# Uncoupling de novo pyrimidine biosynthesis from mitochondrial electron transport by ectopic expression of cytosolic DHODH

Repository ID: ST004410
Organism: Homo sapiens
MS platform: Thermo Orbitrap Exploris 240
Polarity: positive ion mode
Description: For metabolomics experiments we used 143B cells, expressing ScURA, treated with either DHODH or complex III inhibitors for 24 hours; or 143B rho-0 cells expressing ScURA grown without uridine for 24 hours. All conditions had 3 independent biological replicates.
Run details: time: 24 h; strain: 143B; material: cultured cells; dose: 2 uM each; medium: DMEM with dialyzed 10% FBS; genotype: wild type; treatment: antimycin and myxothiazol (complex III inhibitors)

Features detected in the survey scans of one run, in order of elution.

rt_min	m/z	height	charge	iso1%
1.37	250.188	1.0e5	-	-
1.37	490.243	8.1e4	-	-
1.38	294.206	1.1e6	-	-
1.38	183.138	1.0e6	1	18
1.38	191.164	8.4e5	1	12
1.38	314.269	3.3e5	-	-
1.38	272.186	2.7e5	-	-
1.38	310.238	2.6e5	-	-
1.38	237.148	2.2e5	-	-
1.38	299.277	1.9e5	-	-
1.38	429.248	1.8e5	-	-
1.38	256.191	1.8e5	-	-
1.38	430.280	1.8e5	-	-
1.38	263.237	1.7e5	-	-
1.38	205.143	1.7e5	-	-
1.38	223.096	1.7e5	-	-
1.38	233.190	1.5e5	-	-
1.38	226.927	1.5e5	-	-
1.38	434.339	1.5e5	-	-
1.38	356.280	1.4e5	-	-
1.38	343.169	1.2e5	-	-
1.38	265.180	1.2e5	-	-
1.38	524.335	1.1e5	-	-
1.38	237.112	1.1e5	-	-
1.38	400.306	1.0e5	-	-
1.38	258.116	9.5e4	-	-
1.38	341.154	9.4e4	-	-
1.38	422.120	9.3e4	-	-
1.38	175.096	9.3e4	-	-
1.40	114.037	1.2e6	-	-
1.40	267.123	1.1e6	-	-
1.40	204.105	8.6e5	-	-
1.40	294.243	8.2e5	1	22
1.40	163.075	7.8e5	-	-
1.40	239.128	7.4e5	1	14
1.40	228.196	7.0e5	-	-
1.40	496.340	6.7e5	1	30
1.40	502.293	5.9e5	1	41
1.40	172.169	5.9e5	-	-
1.40	91.054	4.9e5	-	-
1.40	101.060	4.1e5	-	-
1.40	83.777	3.0e5	-	-
1.40	213.148	2.8e5	-	-
1.40	686.231	2.6e5	-	-
1.40	308.222	2.4e5	-	-
1.40	191.128	2.4e5	-	-
1.40	237.185	2.3e5	-	-
1.40	91.055	2.0e5	-	-
1.40	87.044	2.0e5	-	-
1.40	185.153	1.9e5	-	-
1.40	225.196	1.8e5	-	-
1.40	155.047	1.7e5	-	-
1.40	295.227	1.7e5	-	-
1.40	328.248	1.7e5	-	-
1.40	181.159	1.7e5	-	-
1.40	476.306	1.6e5	-	-
1.40	257.175	1.5e5	-	-
1.40	239.200	1.5e5	-	-
1.40	448.136	1.5e5	-	-
1.40	225.185	1.5e5	-	-
1.40	410.120	1.5e5	-	-
1.40	231.159	1.5e5	-	-
1.40	221.153	1.5e5	-	-
1.40	298.201	1.4e5	-	-
1.40	359.327	1.4e5	-	-
1.40	376.078	1.3e5	-	-
1.40	415.211	1.3e5	-	-
1.40	207.117	1.3e5	-	-
1.40	213.185	1.2e5	-	-
1.40	366.148	1.2e5	-	-
1.40	212.201	1.2e5	-	-
1.40	318.191	1.2e5	-	-
1.40	209.060	1.2e5	-	-
1.40	272.222	1.1e5	-	-
1.40	524.299	1.1e5	-	-
1.40	246.133	1.1e5	-	-
1.40	235.154	1.0e5	-	-
1.40	255.232	1.0e5	-	-
1.40	179.143	1.0e5	-	-
1.41	522.355	9.7e5	-	-
1.41	194.118	6.8e5	-	-
1.41	494.324	6.7e5	1	25
1.41	307.111	6.0e5	1	27
1.41	297.262	5.3e5	-	-
1.41	278.248	5.1e5	-	-
1.41	468.308	4.8e5	1	27
1.41	316.285	4.8e5	1	20
1.41	267.195	3.9e5	-	-
1.41	181.122	3.8e5	-	-
1.41	189.069	3.1e5	-	-
1.41	505.212	3.0e5	-	-
1.41	371.327	2.9e5	-	-
1.41	177.055	2.9e5	-	-
1.41	211.169	2.5e5	-	-
1.41	239.164	2.5e5	-	-
1.41	369.170	2.4e5	-	-
1.41	199.169	2.3e5	-	-
1.41	197.117	2.3e5	-	-
1.41	207.138	2.2e5	-	-
1.41	531.291	2.1e5	-	-
